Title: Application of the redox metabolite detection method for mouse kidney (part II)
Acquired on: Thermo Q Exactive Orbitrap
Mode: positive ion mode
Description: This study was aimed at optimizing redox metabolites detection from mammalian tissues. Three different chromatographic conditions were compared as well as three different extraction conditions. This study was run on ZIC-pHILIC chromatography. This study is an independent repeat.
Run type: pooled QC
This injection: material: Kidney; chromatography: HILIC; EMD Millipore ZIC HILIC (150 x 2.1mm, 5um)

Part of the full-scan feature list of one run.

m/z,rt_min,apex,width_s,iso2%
301.152,12.18,5.7e4,20,-
392.288,12.18,5.3e4,252,-
376.951,12.18,4.9e4,17,-
458.922,12.18,4.6e4,11,-
221.983,12.18,4.5e4,13,-
163.112,12.18,4.3e4,105,-
759.222,12.18,4.1e4,17,-
685.917,12.18,4.0e4,9,-
679.899,12.18,3.9e4,13,-
169.086,12.18,3.7e4,17,-
247.227,12.18,3.3e4,26,-
278.974,12.21,1.4e5,24,-
640.046,12.21,5.6e4,13,-
480.915,12.21,4.4e4,13,-
181.991,12.21,3.5e4,24,-
181.122,12.21,3.3e4,30,-
262.165,12.21,3.2e4,13,-
283.957,12.25,2.1e5,30,-
464.082,12.25,1.6e5,13,-
265.947,12.25,8.3e4,33,-
606.085,12.25,6.8e4,15,-
828.423,12.25,6.0e4,17,-
486.064,12.25,5.3e4,9,-
170.118,12.25,4.8e4,70,-
382.956,12.25,4.4e4,15,-
521.904,12.25,3.6e4,11,-
443.927,12.25,3.5e4,15,-
441.901,12.25,3.5e4,15,-
612.183,12.25,3.2e4,15,-
301.956,12.29,8.3e4,28,-
375.224,12.29,7.9e4,15,-
367.927,12.29,3.6e4,15,-
175.119,12.29,3.4e4,22,-
383.905,12.32,7.1e4,30,-
349.930,12.32,7.0e4,30,-
213.185,12.32,3.5e4,24,-
130.050,12.36,3.3e5,9,-
180.087,12.36,1.7e5,52,-
202.069,12.36,1.0e5,9,-
411.188,12.36,5.7e4,11,-
